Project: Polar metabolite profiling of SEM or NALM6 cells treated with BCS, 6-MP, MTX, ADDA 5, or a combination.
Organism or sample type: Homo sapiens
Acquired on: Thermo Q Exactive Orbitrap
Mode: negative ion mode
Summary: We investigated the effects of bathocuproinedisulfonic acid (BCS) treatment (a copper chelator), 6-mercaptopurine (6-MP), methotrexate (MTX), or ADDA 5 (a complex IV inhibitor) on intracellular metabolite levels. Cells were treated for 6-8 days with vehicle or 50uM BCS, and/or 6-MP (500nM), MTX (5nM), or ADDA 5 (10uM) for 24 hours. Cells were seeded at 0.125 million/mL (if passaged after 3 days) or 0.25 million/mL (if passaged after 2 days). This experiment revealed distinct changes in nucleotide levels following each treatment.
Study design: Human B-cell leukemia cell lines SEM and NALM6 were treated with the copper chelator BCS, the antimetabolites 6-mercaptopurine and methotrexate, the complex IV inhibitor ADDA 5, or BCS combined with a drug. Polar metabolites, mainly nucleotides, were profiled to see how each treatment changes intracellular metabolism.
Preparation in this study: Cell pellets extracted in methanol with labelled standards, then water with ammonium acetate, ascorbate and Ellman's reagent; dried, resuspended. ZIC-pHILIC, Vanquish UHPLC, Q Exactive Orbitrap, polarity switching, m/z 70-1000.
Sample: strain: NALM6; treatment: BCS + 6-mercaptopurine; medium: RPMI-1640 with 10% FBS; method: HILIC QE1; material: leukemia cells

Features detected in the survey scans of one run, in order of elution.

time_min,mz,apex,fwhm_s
13.12,75.009,5.4e5,7
13.12,89.025,4.9e5,7
13.12,229.977,4.8e5,5
13.12,122.025,4.4e5,7
13.12,366.971,4.4e5,3
13.12,129.031,4.3e5,7
13.12,87.009,4.2e5,7
13.14,289.002,8.0e5,4
13.14,257.982,7.3e5,2
13.29,304.996,2.9e6,4
13.29,289.021,2.9e6,6
13.29,320.063,1.9e6,5
13.29,306.986,1.6e6,5
13.29,302.052,1.4e6,4
13.29,289.002,7.5e5,4
13.29,304.000,7.0e5,4
13.29,257.982,5.4e5,5
13.29,233.011,4.5e5,4
13.31,154.015,5.7e6,5
13.31,128.035,2.5e6,7
13.31,138.020,1.0e6,7
13.31,169.992,9.5e5,7
13.31,335.017,9.3e5,6
13.31,127.004,7.5e5,7
13.31,106.996,6.8e5,7
13.31,136.041,5.3e5,12
13.31,123.999,4.4e5,5
13.34,101.025,8.7e5,8
13.34,89.025,5.9e5,5
13.34,117.020,4.9e5,5
13.34,229.977,4.5e5,7
13.40,147.030,1.9e6,12
13.40,129.020,1.8e6,12
13.40,105.019,1.6e6,12
13.40,115.004,6.9e5,10
13.40,166.015,4.7e5,10
13.42,213.982,3.0e6,5
13.42,306.986,2.9e6,3
13.42,289.021,2.4e6,4
13.42,335.017,1.9e6,3
13.42,138.020,1.5e6,7
13.42,172.958,7.9e5,5
13.42,320.063,7.6e5,5
13.42,229.977,7.4e5,4
13.42,123.999,7.4e5,7
13.42,304.996,6.4e5,3
13.42,319.013,6.3e5,4
13.42,257.982,5.9e5,3
13.42,302.052,5.4e5,3
13.42,366.971,5.2e5,3
13.42,154.948,5.1e5,7
13.42,255.233,4.8e5,3
13.42,382.966,4.8e5,4
13.51,257.982,3.5e6,3
13.51,289.001,2.9e6,3
13.51,304.000,2.8e6,4
13.51,129.020,2.7e6,7
13.51,233.011,1.4e6,3
13.51,306.986,9.6e5,3
13.51,163.025,9.3e5,5
13.51,407.028,8.2e5,4
13.51,248.971,6.7e5,5
13.51,261.006,6.3e5,3
13.51,335.007,6.2e5,5
13.51,138.986,5.7e5,7
13.51,364.991,4.5e5,3
13.56,94.981,3.4e6,7
13.56,304.996,7.7e5,6
13.56,106.996,6.8e5,7
13.56,166.015,5.0e5,8
13.56,80.965,4.8e5,7
13.64,154.015,6.2e6,38
13.64,347.026,6.9e5,10
13.67,175.025,4.7e6,10
13.67,306.986,2.3e6,9
13.67,257.982,1.5e6,3
13.67,138.020,1.4e6,10
13.67,304.996,1.3e6,3
13.67,127.004,9.0e5,26
13.67,106.996,8.5e5,28
13.67,255.233,4.9e5,5
13.70,128.035,3.5e6,15
13.70,147.030,2.0e6,16
13.70,105.019,2.0e6,16
13.70,129.020,1.6e6,10
13.70,115.004,8.0e5,16
13.73,335.017,1.1e6,10
13.73,335.008,7.2e5,9
13.73,319.013,7.1e5,5
13.73,229.977,5.8e5,5
13.78,319.013,5.1e5,9
13.81,306.986,1.4e6,5
13.81,335.017,9.5e5,5
13.81,229.977,4.4e5,5
13.86,335.017,1.3e6,7
13.86,229.977,8.0e5,6
13.86,251.016,6.2e5,5
13.86,257.982,4.9e5,6
13.89,173.105,3.6e6,13
13.89,147.030,1.8e6,8
